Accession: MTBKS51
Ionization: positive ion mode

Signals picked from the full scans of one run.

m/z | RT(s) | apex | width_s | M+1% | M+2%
146.170 | 42 | 2.1e2 | 4 | 8 | -
128.025 | 43 | 2.3e2 | 5 | - | -
223.995 | 43 | 4.9e2 | 4 | - | -
200.978 | 43 | 4.0e2 | 3 | - | -
112.011 | 43 | 3.1e2 | 5 | - | -
182.969 | 43 | 3.0e2 | 4 | - | -
640.886 | 43 | 2.1e2 | 3 | - | -
111.015 | 44 | 2.9e2 | 5 | - | -
131.132 | 45 | 3.9e2 | 5 | - | -
320.870 | 46 | 8.6e2 | 2 | - | -
488.793 | 46 | 3.7e2 | 2 | - | -
1060.419 | 47 | 2.4e2 | 2 | - | -
290.851 | 47 | 3.0e3 | 3 | - | -
292.852 | 47 | 1.1e3 | 3 | - | -
458.772 | 47 | 1.0e3 | 3 | - | -
632.653 | 47 | 8.9e2 | 3 | - | -
716.611 | 47 | 8.7e2 | 2 | - | -
718.610 | 47 | 6.8e2 | 2 | - | -
208.891 | 47 | 6.4e2 | 3 | - | -
800.572 | 47 | 6.1e2 | 2 | - | -
464.732 | 47 | 6.0e2 | 2 | - | -
634.651 | 47 | 6.0e2 | 3 | - | -
548.693 | 47 | 5.9e2 | 3 | - | -
884.531 | 47 | 5.2e2 | 2 | - | -
802.570 | 47 | 5.0e2 | 2 | - | -
460.772 | 47 | 4.8e2 | 3 | - | -
886.528 | 47 | 4.2e2 | 2 | - | -
382.770 | 47 | 4.0e2 | 2 | - | -
806.537 | 47 | 4.0e2 | 2 | - | -
550.693 | 47 | 3.5e2 | 2 | - | -
968.494 | 47 | 3.4e2 | 2 | - | -
970.489 | 47 | 3.4e2 | 2 | - | -
1138.409 | 47 | 2.9e2 | 2 | - | -
1136.412 | 47 | 2.6e2 | 2 | - | -
720.609 | 47 | 2.5e2 | 2 | - | -
1222.374 | 47 | 2.3e2 | 3 | - | -
964.516 | 47 | 2.2e2 | 3 | - | -
1056.449 | 47 | 2.2e2 | 3 | - | -
206.885 | 48 | 1.8e3 | 2 | - | -
542.732 | 48 | 1.3e3 | 3 | - | -
122.927 | 48 | 1.1e3 | 3 | - | -
544.733 | 48 | 8.1e2 | 3 | - | -
124.928 | 48 | 2.3e2 | 4 | - | -
251.036 | 49 | 1.1e3 | 2 | - | -
181.967 | 49 | 7.0e2 | 2 | - | -
112.900 | 49 | 5.5e2 | 2 | - | -
114.898 | 49 | 2.6e2 | 2 | - | -
418.957 | 49 | 2.5e2 | 2 | - | -
222.993 | 49 | 1.4e3 | 2 | - | -
213.081 | 49 | 5.1e2 | 2 | - | -
224.993 | 49 | 2.5e2 | 2 | - | -
185.038 | 50 | 9.8e2 | 2 | - | -
296.072 | 50 | 6.1e2 | 2 | - | -
323.947 | 50 | 2.9e2 | 2 | - | -
130.051 | 50 | 6.1e2 | 4 | - | -
147.080 | 50 | 4.3e2 | 4 | - | -
258.115 | 50 | 3.6e2 | 3 | - | -
104.104 | 51 | 6.7e2 | 4 | - | -
455.119 | 53 | 5.5e2 | 3 | 18 | 12
353.087 | 54 | 2.2e2 | 2 | - | -
263.021 | 55 | 6.0e2 | 9 | - | -
323.079 | 55 | 2.5e2 | 3 | - | -
381.078 | 55 | 2.1e3 | 4 | - | -
458.190 | 55 | 7.0e2 | 2 | - | -
591.077 | 55 | 2.6e2 | 2 | - | -
358.100 | 56 | 2.4e3 | 2 | 20 | -
553.120 | 56 | 1.3e3 | 2 | - | -
344.089 | 56 | 4.3e2 | 2 | - | -
913.059 | 56 | 4.1e2 | 2 | - | -
543.129 | 56 | 3.9e2 | 4 | - | -
833.097 | 56 | 3.0e2 | 2 | - | -
585.118 | 56 | 2.6e2 | 3 | - | -
396.056 | 56 | 1.6e3 | 3 | 21 | 22
476.014 | 56 | 1.3e3 | 2 | - | -
834.093 | 56 | 4.2e2 | 3 | 53 | -
182.036 | 56 | 3.6e2 | 2 | - | -
198.050 | 56 | 2.8e2 | 2 | - | -
664.120 | 56 | 2.8e2 | 3 | - | -
197.056 | 56 | 2.7e2 | 2 | - | -
478.011 | 57 | 3.6e2 | 3 | - | -
513.971 | 57 | 5.1e2 | 4 | 22 | -
182.038 | 77 | 2.2e2 | 2 | - | -
118.090 | 78 | 2.3e2 | 3 | - | -
308.084 | 87 | 1.9e3 | 6 | - | -
179.054 | 87 | 3.0e2 | 8 | 10 | -
310.095 | 87 | 2.9e2 | 8 | - | -
309.101 | 88 | 5.4e2 | 8 | - | -
745.141 | 89 | 3.5e2 | 7 | 26 | 25
491.980 | 93 | 3.2e2 | 8 | 24 | 34
196.050 | 93 | 1.1e3 | 6 | 12 | 13
358.102 | 93 | 9.3e2 | 6 | 21 | 14
411.014 | 93 | 3.3e2 | 8 | 32 | -
928.014 | 93 | 2.9e2 | 5 | 71 | 51
396.060 | 93 | 2.9e2 | 6 | - | -
795.148 | 93 | 2.6e2 | 4 | 30 | 31
332.139 | 110 | 6.4e2 | 4 | 19 | -
307.084 | 112 | 5.6e2 | 4 | 26 | -
613.162 | 112 | 2.8e2 | 3 | - | -
132.106 | 118 | 3.3e2 | 4 | 10 | -
210.069 | 118 | 2.5e2 | 3 | 11 | 12
